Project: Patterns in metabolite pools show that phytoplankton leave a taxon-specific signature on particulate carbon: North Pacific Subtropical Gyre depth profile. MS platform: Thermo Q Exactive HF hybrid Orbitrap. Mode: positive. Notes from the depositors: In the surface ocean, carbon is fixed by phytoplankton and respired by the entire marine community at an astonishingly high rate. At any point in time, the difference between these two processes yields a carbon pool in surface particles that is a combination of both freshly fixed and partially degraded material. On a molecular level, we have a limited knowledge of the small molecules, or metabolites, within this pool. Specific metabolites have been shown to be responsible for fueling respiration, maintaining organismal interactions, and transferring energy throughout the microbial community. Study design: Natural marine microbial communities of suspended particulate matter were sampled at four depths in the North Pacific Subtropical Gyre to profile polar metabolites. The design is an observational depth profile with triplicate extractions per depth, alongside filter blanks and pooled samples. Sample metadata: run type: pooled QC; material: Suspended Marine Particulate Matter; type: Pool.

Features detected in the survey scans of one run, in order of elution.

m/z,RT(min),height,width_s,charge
183.514,0.61,3.1e5,1,-
299.949,0.61,2.8e5,2,-
312.456,0.61,2.8e5,2,-
432.868,0.61,2.8e5,2,-
227.457,0.61,2.7e5,1,-
500.352,0.61,2.7e5,1,-
178.996,0.61,2.7e5,1,-
304.467,0.61,2.5e5,2,-
499.353,0.61,2.4e5,1,-
114.498,0.61,2.0e5,2,-
321.936,0.62,3.0e5,2,-
241.454,0.62,2.7e5,1,-
370.937,0.62,2.4e5,2,-
230.959,0.63,2.7e5,2,-
251.940,0.63,1.7e5,2,-
228.924,0.64,1.7e5,2,-
428.700,0.72,3.5e5,1,-
290.788,0.72,3.0e5,1,-
270.862,0.72,3.5e5,3,-
386.761,0.72,3.5e5,1,-
224.865,0.72,3.3e5,2,-
271.919,0.72,3.2e5,2,-
200.877,0.72,3.2e5,2,-
186.897,0.72,3.2e5,2,-
290.848,0.72,3.1e5,1,-
358.836,0.72,3.0e5,2,-
98.919,0.72,3.0e5,2,-
273.916,0.72,2.9e5,2,-
246.852,0.72,2.7e5,1,-
183.945,0.72,2.5e5,4,-
246.955,0.72,2.3e5,1,-
126.896,0.72,2.2e5,1,-
348.807,0.72,2.0e5,1,-
136.001,0.72,1.9e5,2,-
202.874,0.72,1.9e5,3,-
167.967,0.72,1.8e5,3,-
99.980,0.72,1.7e5,1,-
142.007,0.72,1.6e5,1,-
173.079,0.72,1.6e5,4,-
298.880,0.73,3.5e5,3,-
654.718,0.73,3.5e5,1,-
194.928,0.73,3.2e5,2,-
394.811,0.73,3.2e5,2,-
324.869,0.73,3.1e5,2,-
300.877,0.73,3.0e5,4,-
368.865,0.73,2.9e5,2,-
576.761,0.73,2.9e5,2,-
396.808,0.73,2.7e5,2,-
522.753,0.73,2.6e5,2,-
258.932,0.73,2.5e5,3,-
518.803,0.73,2.4e5,2,-
314.858,0.73,2.4e5,3,-
494.810,0.73,2.2e5,2,-
356.839,0.73,1.9e5,3,-
283.945,0.73,1.8e5,3,-
664.746,0.73,3.5e5,2,-
148.935,0.73,3.4e5,2,-
672.778,0.73,3.3e5,1,-
234.894,0.73,3.2e5,2,-
201.056,0.73,3.2e5,2,-
472.809,0.73,3.2e5,2,-
281.948,0.73,3.2e5,3,-
392.856,0.73,3.0e5,2,-
165.064,0.73,3.0e5,2,-
640.755,0.73,3.0e5,2,-
338.849,0.73,2.9e5,3,-
732.734,0.73,2.9e5,1,-
366.868,0.73,2.9e5,3,-
662.749,0.73,2.8e5,1,-
710.739,0.73,2.8e5,2,-
598.755,0.73,2.7e5,2,-
434.855,0.73,2.7e5,2,-
414.851,0.73,2.7e5,1,-
198.110,0.73,2.7e5,2,-
718.771,0.73,2.5e5,1,-
700.710,0.73,2.4e5,2,-
708.742,0.73,2.4e5,1,-
778.727,0.73,2.3e5,1,-
722.705,0.73,2.3e5,2,-
193.131,0.73,2.3e5,3,-
530.785,0.73,2.3e5,2,-
450.833,0.73,2.2e5,2,-
462.798,0.73,2.1e5,2,-
436.852,0.73,2.1e5,2,-
502.842,0.73,2.0e5,2,-
464.796,0.73,2.0e5,2,-
730.737,0.73,1.9e5,1,-
358.843,0.73,1.8e5,1,-
426.831,0.73,1.8e5,1,-
460.844,0.73,1.8e5,1,-
346.863,0.73,1.8e5,1,-
586.790,0.73,1.7e5,1,-
274.126,0.73,1.5e5,2,-
239.162,0.73,1.5e5,4,-
652.780,0.74,3.5e5,1,-
291.977,0.74,3.3e5,2,-
674.775,0.74,3.2e5,1,-
139.037,0.74,3.1e5,2,-
490.870,0.74,3.1e5,2,-
660.812,0.74,3.1e5,2,-
277.090,0.74,3.0e5,4,-
472.827,0.74,2.9e5,2,-
286.907,0.74,2.9e5,2,-
460.861,0.74,2.8e5,2,-
482.856,0.74,2.8e5,2,-
378.894,0.74,2.7e5,2,-
406.837,0.74,2.7e5,2,-
268.961,0.74,2.7e5,2,-
662.809,0.74,2.6e5,1,-
193.974,0.74,2.6e5,2,-
348.878,0.74,2.5e5,2,-
424.897,0.74,2.5e5,1,-
444.884,0.74,2.4e5,2,-
277.098,0.74,2.3e5,3,-
326.884,0.74,2.2e5,2,-
532.782,0.74,2.2e5,2,-
236.998,0.74,2.0e5,1,-
518.820,0.74,1.9e5,1,-
177.135,0.74,1.9e5,1,-
452.830,0.74,1.8e5,2,-
394.871,0.74,1.7e5,1,-
269.106,0.74,1.7e5,4,-
300.895,0.74,1.7e5,2,-
218.984,0.74,1.6e5,3,-
323.091,0.74,1.6e5,30,-
193.053,0.74,1.6e5,3,-
215.016,0.74,1.4e5,2,-
470.890,0.74,1.3e5,1,-
257.977,0.74,2.7e5,2,-
307.954,0.74,2.6e5,2,-
402.903,0.74,2.6e5,1,-
280.993,0.74,2.6e5,2,-
223.989,0.74,2.2e5,3,-
190.108,0.74,2.2e5,5,-
297.925,0.74,2.0e5,2,-
169.030,0.74,1.6e5,2,-
358.854,0.74,1.3e5,1,-
168.100,0.75,2.6e5,1,-
290.867,0.75,1.8e5,3,-
255.944,0.75,1.7e5,2,-
316.855,0.75,1.7e5,3,-
267.095,0.75,1.6e5,2,-
102.971,0.75,1.6e5,4,-
384.842,0.75,1.6e5,2,-
191.074,0.75,1.5e5,2,-
116.002,0.75,1.3e5,3,-
94.046,0.75,1.1e5,7,-
209.084,0.75,2.6e5,2,-
270.965,0.75,2.5e5,5,-
149.063,0.75,2.2e5,2,-
176.554,0.75,2.0e5,9,-
211.080,0.75,1.9e5,2,-
120.988,0.75,1.3e5,1,-
346.889,0.75,1.1e5,4,-
249.946,0.75,1.1e5,3,-
156.085,0.76,2.8e5,2,-
278.901,0.76,2.3e5,5,-
116.048,0.76,2.2e5,1,-
187.108,0.76,2.2e5,2,-
130.087,0.76,2.1e5,3,-
145.061,0.76,2.0e5,3,-
247.949,0.76,2.0e5,6,-
134.081,0.76,2.0e5,2,-
170.068,0.76,2.0e5,3,-
229.938,0.76,1.6e5,6,-
144.982,0.76,1.4e5,2,-
121.032,0.76,1.4e5,2,-
274.188,0.76,1.1e5,4,-
185.092,0.76,9.6e4,2,-
188.128,0.76,9.2e4,1,-
291.069,0.76,9.0e4,2,-
206.139,0.76,3.4e5,3,-
94.066,0.76,2.0e5,2,-
147.113,0.76,2.0e5,4,-
162.076,0.76,1.9e5,1,-
290.848,0.76,1.5e5,4,-
288.851,0.76,1.4e5,3,-
116.107,0.76,1.3e5,2,-
207.069,0.76,1.2e5,1,-
380.770,0.76,1.1e5,3,-
207.171,0.76,9.3e4,2,-
426.763,0.76,8.6e4,2,-
102.092,0.77,3.1e5,5,-
239.052,0.77,2.9e5,1,-
113.108,0.77,2.5e5,3,-
182.068,0.77,2.1e5,5,-
158.081,0.77,2.0e5,3,-
142.035,0.77,1.5e5,4,-
143.118,0.77,1.3e5,3,-
130.134,0.77,1.3e5,2,-
428.761,0.77,1.3e5,3,-
145.097,0.77,1.1e5,4,-
176.092,0.77,9.2e4,2,-
430.758,0.77,9.1e4,2,-
384.764,0.77,8.7e4,3,-
114.040,0.77,8.5e4,2,-
218.139,0.78,2.8e5,2,-
233.968,0.78,2.1e5,6,-
300.817,0.78,2.0e5,3,-
280.838,0.78,1.8e5,7,-
